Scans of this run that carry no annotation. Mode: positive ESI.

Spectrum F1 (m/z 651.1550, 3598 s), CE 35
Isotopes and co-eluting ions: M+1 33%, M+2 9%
ProductMz | height
271.0590 | 100
272.0717 | 88
433.0434 | 3
434.1627 | 6
476.1695 | 5
519.2833 | 41
520.1078 | 77
566.1103 | 10
634.1837 | 4

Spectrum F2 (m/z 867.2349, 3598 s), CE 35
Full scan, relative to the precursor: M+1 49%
ProductMz | height
284.2196 | 15
313.1732 | 20
349.1646 | 39
353.1906 | 9
417.1376 | 18
520.5018 | 22
521.3138 | 15
539.4621 | 12
578.2828 | 18
601.1098 | 11
607.0418 | 14
633.3982 | 100
673.4300 | 25
682.1462 | 23
691.4258 | 11
701.2413 | 21
722.3198 | 32
733.4722 | 45
735.6508 | 24
759.0322 | 13
795.4709 | 22
807.6013 | 25
831.6097 | 14
839.0569 | 38
849.0349 | 32

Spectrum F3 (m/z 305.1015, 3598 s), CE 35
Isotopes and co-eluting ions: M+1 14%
ProductMz | height
202.9744 | 100

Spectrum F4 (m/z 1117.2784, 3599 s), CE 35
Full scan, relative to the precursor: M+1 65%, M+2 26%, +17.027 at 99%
ProductMz | height
519.2933 | 49
599.9598 | 53
665.8928 | 80
784.1954 | 58
825.4963 | 95
1074.6533 | 100
1080.3983 | 76

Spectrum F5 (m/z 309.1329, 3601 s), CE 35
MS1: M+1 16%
ProductMz | height
119.0522 | 4
199.0524 | 7
203.0743 | 33
213.0579 | 100
217.1017 | 7
227.1100 | 4
229.0079 | 6
245.0264 | 7
255.0644 | 3
263.0634 | 6
273.1244 | 5
291.2162 | 5

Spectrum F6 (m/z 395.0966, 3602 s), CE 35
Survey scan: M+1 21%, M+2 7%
ProductMz | height
119.0027 | 4
126.9361 | 4
146.9440 | 100
165.0793 | 4
231.0366 | 17
291.1806 | 9
377.2178 | 14

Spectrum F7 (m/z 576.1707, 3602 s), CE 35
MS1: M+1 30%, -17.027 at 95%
ProductMz | height
237.1469 | 9
253.0631 | 7
261.2456 | 6
261.9950 | 8
265.0682 | 8
280.9190 | 7
311.2711 | 8
335.2757 | 8
338.8500 | 6
368.7080 | 26
369.7657 | 30
389.4374 | 6
395.0432 | 29
396.1055 | 52
399.2185 | 7
413.0947 | 15
415.2022 | 14
425.9835 | 7
443.1655 | 8
446.3821 | 7
455.0452 | 21
472.3014 | 11
473.1122 | 8
490.1036 | 9
502.2006 | 10
503.4713 | 7
514.2990 | 10
532.7803 | 11
533.4684 | 7
534.5024 | 18
540.2093 | 14
541.9138 | 6
548.4289 | 6
558.5810 | 28
559.2652 | 100
567.3118 | 10

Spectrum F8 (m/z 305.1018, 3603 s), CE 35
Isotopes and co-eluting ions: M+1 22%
ProductMz | height
203.0222 | 100

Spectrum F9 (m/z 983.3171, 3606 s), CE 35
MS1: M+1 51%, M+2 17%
ProductMz | height
349.1272 | 8
367.1723 | 5
403.4084 | 3
433.1521 | 3
519.2107 | 100
571.1031 | 4
735.1466 | 23
819.3994 | 4
965.1853 | 16

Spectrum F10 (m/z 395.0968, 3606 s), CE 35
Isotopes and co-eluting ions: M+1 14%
ProductMz | height
118.9392 | 4
126.9553 | 3
147.0722 | 100
165.0381 | 4
231.0112 | 7
291.1127 | 10
376.7161 | 9
377.3174 | 14

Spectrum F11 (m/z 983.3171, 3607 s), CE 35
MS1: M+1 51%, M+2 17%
ProductMz | height
313.1362 | 5
349.9174 | 4
367.2810 | 5
368.2220 | 4
433.1918 | 8
433.8733 | 3
519.1571 | 100
520.0900 | 81
553.5242 | 5
570.2452 | 3
651.3961 | 3
718.2139 | 13
735.2164 | 15
736.2144 | 31
760.1096 | 5
803.0409 | 6
820.2399 | 11
837.4812 | 5
966.0845 | 3

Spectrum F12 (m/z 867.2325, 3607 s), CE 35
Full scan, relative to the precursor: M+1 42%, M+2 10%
ProductMz | height
433.2838 | 8
462.3699 | 11
466.1931 | 7
478.5111 | 7
535.3127 | 37
546.6511 | 7
549.1896 | 20
619.1957 | 13
647.4489 | 6
674.1050 | 5
705.3984 | 6
713.5170 | 13
725.1996 | 12
764.5851 | 21
780.5067 | 13
808.9069 | 41
831.2011 | 21
839.4512 | 7
849.1306 | 100

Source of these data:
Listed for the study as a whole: Petroselinum crispum, blank sample
Instrument: LTQ-FT (Thermo Fisher Scientific)
Run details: treatment: greenhouse grown, 15N labeled; cultivar: Paramount; tissue: shoot
Study: LC-MS analysis of parsley
